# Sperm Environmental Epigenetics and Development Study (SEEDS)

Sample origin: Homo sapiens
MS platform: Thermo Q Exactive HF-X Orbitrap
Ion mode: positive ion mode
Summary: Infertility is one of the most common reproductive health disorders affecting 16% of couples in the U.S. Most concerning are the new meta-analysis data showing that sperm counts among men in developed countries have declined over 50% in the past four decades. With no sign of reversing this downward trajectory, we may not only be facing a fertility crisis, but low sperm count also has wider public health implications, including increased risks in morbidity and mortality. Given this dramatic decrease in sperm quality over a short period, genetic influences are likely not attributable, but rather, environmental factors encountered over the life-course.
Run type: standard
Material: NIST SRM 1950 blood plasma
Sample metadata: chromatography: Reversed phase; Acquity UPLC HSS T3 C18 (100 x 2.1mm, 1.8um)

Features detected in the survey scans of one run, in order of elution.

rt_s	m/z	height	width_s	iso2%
60	98.0964	8.3e5	9	-
60	138.9914	6.3e5	19	-
60	213.9226	5.3e5	16	-
60	121.9662	5.1e5	176	-
60	154.9818	5.0e5	16	-
60	241.9539	4.0e5	15	-
60	167.0132	3.5e5	16	-
60	171.0335	3.4e5	16	-
60	124.9738	3.2e5	16	-
60	245.9487	3.2e5	15	-
60	198.9849	3.2e5	16	-
60	133.9617	2.7e5	16	-
60	192.9723	2.5e5	15	-
60	185.0127	2.5e5	13	-
60	157.9779	2.5e5	15	-
60	166.9864	2.5e5	16	-
60	149.9720	2.4e5	15	-
60	195.9665	2.4e5	15	-
60	174.0287	2.3e5	15	-
60	175.0257	2.2e5	13	-
60	190.9962	2.0e5	16	-
60	131.9615	1.8e5	15	-
62	116.9860	7.3e6	19	-
62	164.9845	6.1e6	18	-
62	134.9965	5.4e6	19	-
62	115.0503	5.0e6	6	-
62	126.0529	4.1e6	6	-
62	173.0288	3.1e6	18	-
62	209.0554	2.9e6	7	-
62	139.0503	2.4e6	7	-
62	143.0316	2.2e6	6	-
62	155.0449	2.0e6	6	-
62	166.0863	1.4e6	6	-
62	96.0442	1.3e6	4	-
62	162.9914	9.0e5	18	-
62	166.9847	4.8e5	24	-
62	89.9399	3.9e5	175	-
62	155.0815	3.5e5	12	-
63	158.1176	8.2e6	6	-
63	152.0682	3.2e6	6	-
63	161.0121	2.6e6	8	-
63	136.9896	7.4e5	14	-
63	168.0080	2.4e5	43	-
64	145.1336	1.8e6	6	-
64	199.0213	1.1e6	6	-
64	112.0393	9.0e5	7	-
64	232.9742	3.1e5	6	-
66	265.0229	7.5e6	5	-
66	219.0176	6.3e6	5	-
66	102.0550	5.7e6	5	-
66	119.0178	5.4e6	5	-
66	164.0682	3.8e6	5	-
66	116.9634	3.1e6	5	-
66	142.0863	3.0e6	5	-
66	208.9743	2.9e6	5	-
66	221.9821	2.8e6	7	-
66	162.9688	2.8e6	5	-
66	205.9873	2.8e6	5	-
66	144.9583	2.7e6	5	-
66	207.0176	2.4e6	7	-
66	188.9684	2.3e6	5	-
66	236.9903	2.2e6	5	-
66	280.9952	2.1e6	5	-
66	167.0295	2.0e6	5	-
66	222.9899	1.7e6	5	-
66	193.9873	1.5e6	5	-
66	179.9716	1.4e6	5	-
66	184.9925	1.4e6	5	-
66	177.0244	1.3e6	5	-
66	146.9963	1.2e6	7	-
66	175.9767	1.1e6	8	-
66	177.9923	1.1e6	5	-
66	153.0573	1.1e6	4	-
66	201.9676	1.0e6	5	-
66	118.9791	1.0e6	15	-
66	165.0071	1.0e6	5	-
66	251.0436	9.7e5	5	-
66	203.9720	9.4e5	5	-
66	161.9610	9.3e5	7	-
66	148.9897	9.0e5	5	-
66	217.9876	8.7e5	5	-
66	148.0388	8.6e5	5	-
66	231.9670	7.2e5	7	-
66	194.9596	6.9e5	5	-
66	151.0186	6.9e5	7	-
66	153.0138	6.6e5	4	-
66	198.9579	6.6e5	5	-
66	165.0338	6.3e5	7	-
66	208.0028	5.7e5	8	-
66	220.9969	5.7e5	5	-
66	178.9844	5.3e5	5	-
66	179.0131	5.3e5	5	-
66	203.2230	5.3e5	19	-
66	171.0132	4.1e5	5	-
66	180.9349	4.1e5	5	-
66	221.0106	3.9e5	5	-
66	160.0968	2.9e5	5	-
66	160.9897	2.6e5	19	-
66	161.0020	2.5e5	17	-
66	101.1074	2.4e5	514	-
